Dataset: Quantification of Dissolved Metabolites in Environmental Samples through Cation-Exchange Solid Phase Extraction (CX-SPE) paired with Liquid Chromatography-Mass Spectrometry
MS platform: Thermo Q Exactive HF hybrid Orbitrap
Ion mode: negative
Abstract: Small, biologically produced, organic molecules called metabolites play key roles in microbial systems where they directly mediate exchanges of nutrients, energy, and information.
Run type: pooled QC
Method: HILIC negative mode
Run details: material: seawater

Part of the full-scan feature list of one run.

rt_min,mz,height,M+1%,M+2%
9.62,173.083,3.0e5,-,-
9.62,139.965,2.9e5,-,-
9.62,149.046,2.8e5,-,-
9.62,162.067,2.7e5,-,-
9.62,202.073,2.7e5,-,-
9.62,144.056,2.7e5,-,-
9.62,138.067,2.7e5,-,-
9.62,198.078,2.6e5,-,-
9.62,160.062,2.6e5,-,-
9.62,172.063,2.5e5,-,-
9.62,200.094,2.3e5,-,-
9.62,187.062,2.3e5,-,-
9.62,184.062,2.2e5,-,-
9.62,137.035,2.1e5,-,-
9.62,63.991,2.1e5,-,-
9.62,72.992,2.1e5,-,-
9.62,160.051,2.1e5,-,-
9.62,161.046,1.9e5,-,-
9.62,179.057,1.9e5,-,-
9.62,121.040,1.9e5,-,-
9.62,108.056,1.9e5,-,-
9.62,225.090,1.8e5,-,-
9.62,183.067,1.7e5,-,-
9.62,228.089,1.7e5,-,-
9.62,210.079,1.7e5,-,-
9.62,116.025,1.6e5,-,-
9.62,185.083,1.6e5,-,-
9.62,201.078,1.6e5,-,-
9.62,199.007,1.6e5,-,-
9.62,162.078,1.6e5,-,-
9.62,190.062,1.6e5,-,-
9.62,114.019,1.5e5,-,-
9.62,146.035,1.5e5,-,-
9.62,158.072,1.5e5,-,-
9.62,119.024,1.5e5,-,-
9.62,161.083,1.5e5,-,-
9.62,174.078,1.5e5,-,-
9.62,152.046,1.4e5,-,-
9.62,174.067,1.4e5,-,-
9.62,102.055,1.4e5,-,-
9.62,94.029,1.4e5,-,-
9.62,151.062,1.4e5,-,-
9.62,178.062,1.3e5,-,-
9.62,94.040,1.3e5,-,-
9.62,191.094,1.3e5,-,-
9.62,140.046,1.3e5,-,-
9.62,119.061,1.3e5,-,-
9.62,158.047,1.3e5,-,-
9.62,104.024,1.2e5,-,-
9.62,149.083,1.2e5,-,-
9.62,139.051,1.2e5,-,-
9.62,84.019,1.2e5,-,-
9.62,199.074,1.2e5,-,-
9.62,94.004,1.1e5,-,-
9.62,204.089,1.1e5,-,-
9.62,135.056,1.1e5,-,-
9.62,167.053,1.1e5,-,-
9.62,211.074,1.1e5,-,-
9.62,239.106,1.1e5,-,-
9.62,138.030,1.1e5,-,-
9.62,203.094,1.1e5,-,-
9.62,188.057,1.0e5,-,-
9.62,156.996,1.0e5,-,-
9.62,156.056,1.0e5,-,-
9.62,243.100,1.0e5,-,-
9.62,178.073,1.0e5,-,-
9.62,205.073,1.0e5,-,-
9.62,117.019,1.0e5,-,-
9.62,85.999,9.9e4,-,-
9.62,191.057,9.8e4,-,-
9.62,123.019,9.7e4,-,-
9.62,207.089,9.7e4,-,-
9.62,137.046,9.4e4,-,-
9.62,88.987,9.4e4,-,-
9.62,254.117,9.4e4,-,-
9.62,188.094,9.4e4,-,-
9.62,193.073,9.3e4,-,-
9.62,165.078,9.3e4,-,-
9.62,201.089,9.3e4,-,-
9.62,215.105,9.1e4,-,-
9.62,62.984,9.0e4,-,-
9.62,237.090,8.8e4,-,-
9.62,176.083,8.8e4,-,-
9.62,229.084,8.6e4,-,-
9.62,95.060,8.6e4,-,-
9.62,128.034,8.5e4,-,-
9.62,176.058,8.0e4,-,-
9.62,176.046,8.0e4,-,-
9.62,219.089,7.8e4,-,-
9.62,227.105,7.8e4,-,-
9.62,200.058,7.7e4,-,-
9.62,182.047,7.4e4,-,-
9.62,242.105,7.3e4,-,-
9.62,241.085,7.1e4,-,-
9.62,218.105,7.1e4,-,-
9.62,100.003,7.1e4,-,-
9.62,126.030,7.0e4,-,-
9.62,257.116,7.0e4,-,-
9.62,126.066,6.9e4,-,-
9.62,115.029,6.9e4,-,-
9.62,180.078,6.9e4,-,-
9.62,217.073,6.8e4,-,-
9.62,159.031,6.8e4,-,-
9.62,217.084,6.8e4,-,-
9.62,153.030,6.8e4,-,-
9.62,223.074,6.5e4,-,-
9.62,158.035,6.5e4,-,-
9.62,119.035,6.3e4,-,-
9.62,203.057,6.1e4,-,-
9.62,162.030,6.0e4,-,-
9.62,218.068,5.8e4,-,-
9.62,123.067,5.6e4,-,-
9.62,84.027,5.5e4,-,-
9.62,266.117,5.4e4,-,-
9.62,253.121,5.4e4,-,-
9.62,112.014,5.2e4,-,-
9.62,139.062,5.2e4,-,-
9.62,231.100,5.2e4,-,-
9.62,197.083,5.1e4,-,-
9.62,96.019,4.9e4,-,-
9.62,68.024,4.9e4,-,-
9.62,215.069,4.7e4,-,-
9.62,253.085,4.5e4,-,-
9.62,135.019,4.3e4,-,-
9.62,172.051,4.0e4,-,-
9.62,231.088,4.0e4,-,-
9.62,329.978,3.8e4,-,-
9.63,93.008,2.5e5,-,-
9.63,65.997,2.3e5,-,-
9.63,97.040,2.2e5,-,-
9.63,216.089,2.2e5,-,-
9.63,111.055,2.0e5,-,-
9.63,190.073,2.0e5,-,-
9.63,99.019,2.0e5,-,-
9.63,134.072,2.0e5,-,-
9.63,111.019,1.9e5,-,-
9.63,96.056,1.7e5,-,-
9.63,69.008,1.6e5,-,-
9.63,113.035,1.5e5,-,-
9.63,67.029,1.3e5,-,-
9.63,96.008,1.3e5,-,-
9.63,164.046,1.3e5,-,-
9.63,127.051,1.2e5,-,-
9.63,120.019,1.2e5,-,-
9.63,230.105,1.1e5,-,-
9.63,164.082,1.0e5,-,-
9.63,99.055,1.0e5,-,-
9.63,150.030,1.0e5,-,-
9.63,110.043,1.0e5,-,-
9.63,255.101,8.8e4,-,-
9.63,110.071,8.6e4,-,-
9.63,142.040,8.6e4,-,-
9.63,170.047,8.2e4,-,-
9.63,154.062,8.0e4,-,-
9.63,155.036,7.6e4,-,-
9.63,192.089,7.5e4,-,-
9.63,98.035,7.5e4,-,-
9.63,252.101,7.4e4,-,-
9.63,76.003,7.3e4,-,-
9.63,169.052,7.3e4,-,-
9.63,232.084,7.2e4,-,-
9.63,224.094,6.9e4,-,-
9.63,93.020,6.7e4,-,-
9.63,151.051,6.3e4,-,-
9.63,199.062,6.3e4,-,-
9.63,267.101,6.3e4,-,-
9.63,117.045,6.1e4,-,-
9.63,246.100,6.0e4,-,-
9.63,109.051,6.0e4,-,-
9.63,226.073,5.7e4,-,-
9.63,115.050,5.7e4,-,-
9.63,152.082,5.6e4,-,-
9.63,222.078,5.6e4,-,-
9.63,244.085,5.3e4,-,-
9.63,269.116,5.3e4,-,-
9.63,115.014,4.4e4,-,-
9.63,155.046,3.9e4,-,-
9.63,256.095,3.8e4,-,-
9.65,84.044,4.2e4,-,-
9.66,179.035,2.5e5,-,-
9.66,92.050,1.5e5,-,-
9.66,79.029,7.4e4,-,-
9.68,135.044,1.1e5,-,-
9.71,96.044,4.7e4,-,-
9.72,226.045,5.5e4,-,-
9.72,99.044,5.5e4,-,-
9.72,61.010,5.2e4,-,-
9.72,181.059,5.1e4,-,-
9.74,235.954,2.2e5,-,-
9.74,143.034,1.6e5,-,-
9.74,283.639,6.6e4,-,-
9.74,125.899,6.5e4,-,-
9.74,258.922,4.1e4,-,-
9.76,337.907,1.5e5,-,-
9.76,164.035,5.7e4,-,-
9.76,199.025,4.9e4,-,-
9.76,473.284,4.8e4,-,-
9.77,214.081,1.8e5,13,-
9.77,383.115,1.2e5,-,-
9.79,61.017,1.8e5,-,-
9.79,227.530,4.8e4,-,-
9.79,193.050,4.4e4,-,-
9.79,378.147,4.1e4,-,-
9.79,471.944,3.9e4,-,-
9.80,101.060,1.6e5,-,-
9.80,313.932,9.7e4,-,-
9.80,283.079,4.8e4,-,-
9.80,140.986,4.5e4,-,-
9.80,232.084,4.0e4,-,-
9.82,115.076,1.3e5,-,-
9.82,118.014,7.6e4,-,-
9.82,212.132,6.6e4,-,-
9.83,122.975,4.6e4,-,-
9.85,256.060,1.3e5,-,-
9.85,258.057,5.0e4,-,-
9.85,199.098,4.4e4,-,-
9.85,197.083,4.4e4,-,-
9.85,187.073,3.9e4,-,-
9.86,122.035,2.8e5,-,-
9.86,127.025,4.1e4,-,-
9.86,148.113,4.1e4,-,-
9.88,61.996,2.7e5,-,-
9.88,61.036,7.0e4,-,-
9.90,87.019,1.3e5,-,-
9.91,122.035,2.4e5,-,-
9.91,138.981,6.8e4,-,-
9.91,355.099,6.3e4,-,-
9.91,459.140,4.5e4,-,-
9.91,198.954,4.2e4,-,-
9.91,172.071,4.2e4,-,-
9.91,74.961,4.0e4,-,-
9.91,127.076,3.9e4,-,-
9.93,270.996,5.8e4,-,-
9.94,272.019,1.5e5,-,-
9.94,94.997,6.0e4,-,-
9.96,152.035,4.5e4,-,-
9.97,61.027,6.5e4,-,-
9.97,262.094,4.8e4,-,-
9.97,61.004,4.4e4,-,-
9.97,222.099,4.4e4,-,-
9.99,152.082,4.1e4,-,-
10.00,61.115,2.2e5,-,-
10.00,211.280,6.0e4,-,-
10.00,184.002,5.8e4,-,-
10.00,212.875,5.4e4,-,-
10.04,61.996,2.9e5,-,-
10.04,239.115,2.7e5,11,-
10.04,61.002,1.1e5,-,-
10.04,108.045,4.3e4,-,-
10.04,132.020,4.0e4,-,-
10.04,137.046,4.0e4,-,-
10.05,122.035,3.1e5,-,-
10.05,66.009,2.4e5,-,-
10.05,111.055,1.6e5,-,-
10.05,94.029,1.3e5,-,-
10.05,113.035,1.2e5,-,-
10.05,167.053,9.1e4,-,-
10.05,125.899,8.2e4,-,-
10.05,88.987,6.3e4,-,-
10.05,94.040,5.1e4,-,-
10.05,63.991,5.1e4,-,-
10.05,170.046,4.3e4,-,-
10.05,112.014,4.3e4,-,-
10.05,149.083,4.0e4,-,-
10.07,113.023,4.2e4,-,-
10.07,180.077,4.1e4,-,-
10.07,122.054,4.0e4,-,-
10.10,334.897,3.8e4,-,-
10.11,214.081,1.6e5,-,-
10.13,253.093,2.3e5,-,-
10.13,289.070,1.1e5,-,-
10.13,177.991,4.6e4,-,-
10.13,291.067,4.3e4,-,-
10.14,339.905,8.2e4,-,-
10.14,232.009,6.5e4,-,-
10.14,229.084,4.8e4,-,-
10.14,251.995,4.4e4,-,-
10.16,124.006,2.0e5,-,-
10.16,441.102,4.3e4,-,-
10.18,94.963,5.4e4,-,-
10.19,118.050,2.5e5,-,-
10.21,128.034,5.7e4,-,-
10.21,61.004,5.0e4,-,-
10.21,122.024,4.0e4,-,-
10.26,114.935,1.5e5,-,-
10.26,210.004,1.4e5,-,-
10.26,207.030,7.9e4,-,-
10.26,176.046,6.3e4,-,-
10.26,137.046,5.5e4,-,-
10.26,94.997,5.4e4,-,-
10.26,97.003,4.1e4,-,-
10.27,203.056,8.7e4,-,-
10.27,366.036,3.9e4,-,-
10.29,166.014,8.9e4,-,-
10.29,212.018,5.5e4,-,-
10.29,154.087,5.4e4,-,-
10.29,163.040,4.7e4,-,-
10.29,410.565,4.1e4,-,-
10.30,117.018,2.1e5,-,-
10.30,254.699,4.0e4,-,-
10.32,61.996,3.0e5,-,-
10.32,78.973,5.3e4,-,-
10.32,126.904,4.6e4,-,-
10.33,344.041,1.9e5,-,-
10.33,179.997,7.9e4,-,-
10.33,268.902,5.0e4,-,-
10.33,537.214,4.0e4,-,-
10.33,251.105,3.8e4,-,-
10.35,127.025,8.8e4,-,-
10.35,205.997,4.4e4,-,-
10.37,177.981,2.5e5,-,-
10.37,79.956,2.3e5,-,-
10.37,213.010,6.2e4,-,-
10.37,94.962,5.8e4,-,-
10.37,259.937,5.4e4,-,-
10.38,339.121,4.8e4,-,-
10.38,381.204,4.8e4,-,-
10.38,185.991,4.1e4,-,-
10.40,167.053,8.3e4,-,-
10.40,201.015,5.8e4,-,-
10.40,158.055,5.2e4,-,-
10.40,172.051,5.0e4,-,-
10.40,301.999,4.3e4,-,-
10.40,197.083,4.1e4,-,-
10.40,97.971,4.1e4,-,-
10.40,207.089,4.0e4,-,-
10.40,182.047,4.0e4,-,-
10.41,88.039,4.4e4,-,-
10.45,170.046,4.4e4,-,-
10.45,232.084,4.3e4,-,-
10.46,214.081,1.8e5,-,-
10.46,61.002,1.5e5,-,-
10.46,61.009,4.9e4,-,-
10.46,156.066,3.8e4,-,-
10.48,77.969,2.8e5,-,-
10.49,221.024,1.6e5,-,-
10.49,202.002,4.0e4,-,-
10.49,111.008,4.0e4,-,-
10.51,148.062,6.6e4,-,-
10.51,94.962,5.8e4,-,-
10.51,137.046,5.6e4,-,-
10.51,115.014,4.0e4,-,-
10.53,226.011,1.4e5,-,-
10.54,61.027,6.6e4,-,-
10.54,84.044,4.6e4,-,-
10.54,156.951,4.2e4,-,-
10.56,190.062,3.9e4,-,-
10.57,95.984,4.5e4,-,-
10.57,212.134,4.3e4,-,-
10.57,268.925,4.1e4,-,-
10.59,78.966,2.6e5,-,-
10.59,114.935,1.4e5,-,-
10.61,154.062,2.2e5,-,-
10.61,292.892,1.3e5,-,-
10.61,223.003,5.9e4,-,-
10.62,155.059,1.4e5,-,-
10.62,61.002,1.2e5,-,-
10.62,165.040,9.6e4,-,-
10.62,167.053,6.9e4,-,-
10.62,377.984,6.8e4,-,-
10.62,227.530,4.4e4,-,-
10.64,212.132,5.4e4,-,-
10.64,115.050,5.0e4,-,-
10.64,364.890,4.8e4,-,-
10.65,93.045,5.1e4,-,-
10.70,153.981,5.1e4,-,-
10.70,153.030,3.9e4,-,-
10.72,111.055,1.6e5,-,-
10.72,94.004,9.4e4,-,-
10.72,187.074,4.4e4,-,-
10.75,179.035,3.9e4,-,-
10.76,66.009,2.9e5,-,-
10.76,108.019,2.1e5,-,-
10.76,135.067,1.2e5,-,-
10.76,79.029,6.8e4,-,-
10.76,76.003,6.7e4,-,-
10.76,115.014,4.9e4,-,-
10.78,61.002,8.8e4,-,-
10.80,146.965,2.4e5,-,-
10.80,139.965,7.7e4,-,-
10.80,128.034,7.0e4,-,-
10.80,155.046,6.4e4,-,-
10.81,312.012,1.4e5,-,-
10.81,164.065,4.1e4,-,-
10.86,288.121,2.3e5,10,-
10.86,237.090,7.9e4,-,-
10.86,146.055,7.0e4,-,-
10.86,76.987,6.0e4,-,-
10.86,117.020,5.4e4,-,-
10.86,207.089,4.9e4,-,-
10.86,258.922,4.2e4,-,-
10.86,84.044,4.1e4,-,-
10.88,212.018,5.1e4,-,-
10.88,99.044,4.6e4,-,-
10.89,88.039,8.9e4,-,-
10.89,212.134,5.1e4,-,-
10.91,155.009,9.1e4,-,-
10.93,80.011,2.5e5,-,-
10.93,91.058,2.2e5,-,-
10.93,138.019,1.6e5,-,-
